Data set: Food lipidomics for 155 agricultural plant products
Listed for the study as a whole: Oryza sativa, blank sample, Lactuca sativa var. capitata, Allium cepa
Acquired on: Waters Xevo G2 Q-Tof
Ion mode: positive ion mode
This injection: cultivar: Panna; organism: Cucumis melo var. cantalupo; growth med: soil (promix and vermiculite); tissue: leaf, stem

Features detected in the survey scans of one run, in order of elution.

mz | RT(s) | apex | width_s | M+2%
392.294 | 642 | 4.8e2 | 2 | -
450.345 | 642 | 4.0e2 | 1 | -
537.446 | 642 | 3.5e2 | 6 | -
279.161 | 642 | 7.4e2 | 3 | -
156.137 | 642 | 4.1e2 | 2 | -
936.888 | 643 | 8.2e2 | 2 | -
427.380 | 643 | 7.3e2 | 4 | -
873.571 | 643 | 5.6e2 | 2 | -
693.447 | 643 | 4.0e2 | 3 | -
912.904 | 643 | 5.1e2 | 2 | -
125.098 | 643 | 3.9e2 | 1 | -
155.107 | 643 | 7.0e2 | 2 | -
720.754 | 643 | 6.0e2 | 4 | -
1008.953 | 643 | 4.4e2 | 2 | -
199.174 | 643 | 3.7e2 | 2 | -
450.363 | 643 | 3.4e2 | 2 | -
761.796 | 643 | 3.4e2 | 3 | -
913.880 | 643 | 1.1e3 | 5 | -
912.888 | 643 | 1.1e3 | 6 | -
1128.046 | 644 | 5.5e2 | 3 | -
450.355 | 644 | 4.9e2 | 2 | -
279.168 | 644 | 3.4e2 | 2 | -
712.490 | 644 | 6.9e2 | 5 | -
129.103 | 644 | 6.1e2 | 5 | -
442.461 | 645 | 7.8e2 | 4 | -
327.086 | 645 | 3.7e2 | 2 | -
409.381 | 645 | 1.1e3 | 2 | -
871.581 | 645 | 8.7e2 | 3 | -
962.903 | 645 | 5.3e2 | 3 | -
410.383 | 645 | 5.2e2 | 2 | -
937.882 | 645 | 4.3e2 | 3 | -
778.537 | 645 | 6.7e2 | 2 | -
142.123 | 645 | 4.6e2 | 2 | -
907.527 | 645 | 3.9e2 | 3 | -
1055.765 | 645 | 3.7e2 | 2 | -
893.544 | 645 | 1.4e3 | 3 | 62
139.122 | 645 | 6.1e2 | 6 | -
865.855 | 645 | 4.8e2 | 2 | -
756.556 | 645 | 4.2e2 | 5 | -
1128.059 | 646 | 6.9e2 | 4 | -
1127.045 | 646 | 5.2e2 | 3 | -
450.348 | 646 | 3.3e2 | 2 | -
688.496 | 646 | 9.4e2 | 2 | -
171.141 | 646 | 6.0e2 | 1 | -
142.119 | 646 | 5.8e2 | 3 | -
149.929 | 646 | 1.0e3 | 4 | -
966.881 | 646 | 9.8e2 | 1 | -
158.155 | 646 | 3.9e2 | 2 | -
188.958 | 647 | 1.0e3 | 7 | -
871.569 | 647 | 1.4e3 | 7 | -
690.503 | 647 | 9.8e2 | 2 | -
190.956 | 647 | 8.4e2 | 7 | -
151.124 | 647 | 6.0e2 | 5 | -
715.516 | 647 | 3.8e2 | 3 | -
139.117 | 647 | 6.1e2 | 1 | -
129.104 | 647 | 4.6e2 | 2 | -
913.864 | 647 | 4.6e2 | 3 | -
167.034 | 647 | 4.2e2 | 3 | -
688.485 | 648 | 1.1e3 | 2 | -
427.367 | 648 | 5.3e2 | 2 | -
139.126 | 648 | 4.3e2 | 3 | -
183.149 | 648 | 8.6e2 | 17 | -
409.377 | 648 | 8.6e2 | 2 | -
714.498 | 648 | 4.6e2 | 1 | -
962.922 | 648 | 3.7e2 | 2 | -
1128.080 | 649 | 4.8e2 | 4 | -
713.483 | 649 | 4.4e2 | 3 | -
780.557 | 649 | 3.5e2 | 6 | -
118.088 | 649 | 3.3e2 | 2 | -
301.219 | 649 | 4.7e2 | 2 | -
199.171 | 649 | 4.1e2 | 4 | -
1026.987 | 649 | 3.6e2 | 4 | -
978.845 | 649 | 3.8e2 | 3 | -
147.931 | 650 | 1.5e3 | 7 | -
756.544 | 650 | 4.7e2 | 3 | -
279.158 | 650 | 5.7e2 | 3 | -
410.378 | 650 | 5.4e2 | 1 | -
710.473 | 650 | 4.5e2 | 5 | -
114.092 | 650 | 7.6e2 | 4 | -
693.427 | 650 | 6.7e2 | 3 | -
155.119 | 650 | 6.3e2 | 6 | -
183.139 | 650 | 4.8e2 | 3 | -
251.187 | 650 | 4.6e2 | 1 | -
714.503 | 650 | 4.4e2 | 3 | -
690.518 | 650 | 4.8e2 | 2 | -
712.490 | 650 | 4.5e2 | 2 | -
717.429 | 650 | 3.5e2 | 2 | -
409.383 | 651 | 1.5e3 | 3 | -
142.121 | 651 | 7.4e2 | 2 | -
137.107 | 651 | 4.6e2 | 3 | -
894.558 | 651 | 3.6e2 | 2 | -
908.510 | 651 | 3.7e2 | 1 | -
155.112 | 651 | 4.0e2 | 3 | -
688.485 | 652 | 6.4e2 | 2 | -
410.386 | 652 | 5.2e2 | 5 | -
766.739 | 652 | 5.0e2 | 6 | -
778.524 | 652 | 4.3e2 | 2 | -
712.504 | 652 | 3.5e2 | 3 | -
149.023 | 653 | 1.1e3 | 4 | -
183.151 | 653 | 8.3e2 | 3 | -
780.546 | 653 | 6.1e2 | 3 | -
712.478 | 653 | 5.5e2 | 2 | -
808.775 | 653 | 4.2e2 | 2 | -
450.363 | 653 | 3.4e2 | 3 | -
190.957 | 653 | 7.9e2 | 5 | -
392.290 | 653 | 4.7e2 | 3 | -
988.926 | 653 | 4.3e2 | 2 | -
716.540 | 653 | 3.5e2 | 1 | -
142.125 | 654 | 3.9e2 | 3 | -
758.565 | 654 | 3.8e2 | 2 | -
427.382 | 654 | 6.4e2 | 2 | -
1085.972 | 654 | 4.3e2 | 3 | -
167.032 | 655 | 6.0e2 | 1 | -
894.541 | 655 | 5.8e2 | 5 | -
871.600 | 655 | 4.7e2 | 4 | -
1046.933 | 655 | 4.1e2 | 3 | -
1044.962 | 655 | 1.7e3 | 2 | -
766.752 | 655 | 6.7e2 | 3 | -
784.576 | 655 | 3.9e2 | 2 | -
301.216 | 655 | 3.5e2 | 2 | -
1046.951 | 656 | 7.2e2 | 5 | -
392.285 | 656 | 5.8e2 | 3 | -
279.162 | 656 | 4.5e2 | 3 | -
1072.966 | 656 | 3.7e2 | 2 | -
950.930 | 656 | 3.7e2 | 3 | -
756.553 | 656 | 6.0e2 | 2 | -
893.536 | 656 | 1.0e3 | 2 | -
171.148 | 656 | 6.1e2 | 8 | -
714.504 | 656 | 4.5e2 | 3 | -
1043.767 | 656 | 4.3e2 | 2 | -
996.902 | 656 | 3.4e2 | 2 | -
1045.951 | 657 | 1.4e3 | 3 | -
183.148 | 657 | 9.5e2 | 7 | -
114.089 | 657 | 6.8e2 | 3 | -
1086.974 | 657 | 5.7e2 | 5 | -
171.153 | 657 | 4.9e2 | 2 | -
710.474 | 657 | 4.5e2 | 3 | -
758.577 | 657 | 3.7e2 | 2 | -
536.433 | 657 | 5.9e2 | 4 | -
996.932 | 657 | 7.5e2 | 5 | -
690.504 | 657 | 6.4e2 | 4 | -
995.934 | 657 | 5.9e2 | 2 | -
712.488 | 657 | 5.7e2 | 4 | -
450.358 | 657 | 5.0e2 | 5 | -
1085.990 | 657 | 4.0e2 | 4 | -
950.908 | 657 | 3.9e2 | 3 | -
872.588 | 658 | 7.5e2 | 5 | -
914.884 | 658 | 5.2e2 | 2 | -
156.135 | 658 | 3.8e2 | 4 | -
926.912 | 658 | 3.5e2 | 2 | -
904.877 | 658 | 6.1e2 | 7 | -
916.884 | 658 | 4.0e2 | 2 | -
167.037 | 658 | 3.7e2 | 4 | -
997.959 | 658 | 3.6e2 | 5 | -
957.919 | 658 | 3.5e2 | 2 | -
190.958 | 659 | 1.2e3 | 2 | -
915.860 | 659 | 8.3e2 | 2 | -
151.123 | 659 | 5.8e2 | 2 | -
871.573 | 659 | 1.2e3 | 8 | -
427.383 | 659 | 3.6e2 | 2 | -
695.458 | 659 | 4.1e2 | 4 | -
981.922 | 660 | 4.9e2 | 6 | -
170.157 | 660 | 4.2e2 | 2 | -
914.868 | 660 | 1.3e3 | 5 | -
688.482 | 660 | 9.5e2 | 3 | -
167.032 | 660 | 6.4e2 | 3 | -
114.089 | 660 | 5.1e2 | 2 | -
688.495 | 661 | 9.8e2 | 4 | 49
392.292 | 661 | 4.8e2 | 3 | -
199.168 | 661 | 4.8e2 | 2 | -
1045.923 | 661 | 4.6e2 | 2 | -
451.354 | 661 | 3.7e2 | 1 | -
129.103 | 661 | 7.2e2 | 2 | -
980.922 | 661 | 7.2e2 | 4 | -
125.108 | 661 | 7.3e2 | 5 | -
954.932 | 661 | 6.4e2 | 2 | -
758.561 | 661 | 5.2e2 | 2 | -
279.161 | 661 | 4.4e2 | 3 | -
894.546 | 661 | 3.7e2 | 3 | -
156.139 | 661 | 3.3e2 | 2 | -
188.961 | 662 | 1.1e3 | 1 | -
904.918 | 662 | 5.0e2 | 1 | -
1248.083 | 662 | 3.5e2 | 3 | -
199.166 | 662 | 4.9e2 | 2 | -
710.483 | 662 | 4.9e2 | 3 | -
689.483 | 662 | 4.1e2 | 6 | -
893.536 | 662 | 6.0e2 | 6 | -
155.119 | 663 | 6.7e2 | 5 | -
167.039 | 663 | 4.0e2 | 2 | -
279.166 | 663 | 6.0e2 | 1 | -
536.436 | 663 | 5.8e2 | 3 | -
716.507 | 663 | 5.7e2 | 3 | -
914.853 | 663 | 5.2e2 | 3 | -
392.282 | 663 | 4.9e2 | 2 | -
427.383 | 663 | 5.2e2 | 7 | -
780.561 | 664 | 3.8e2 | 3 | -
199.171 | 664 | 3.8e2 | 4 | -
1247.071 | 664 | 3.4e2 | 3 | -
129.101 | 664 | 6.1e2 | 3 | -
409.383 | 664 | 4.6e2 | 2 | -
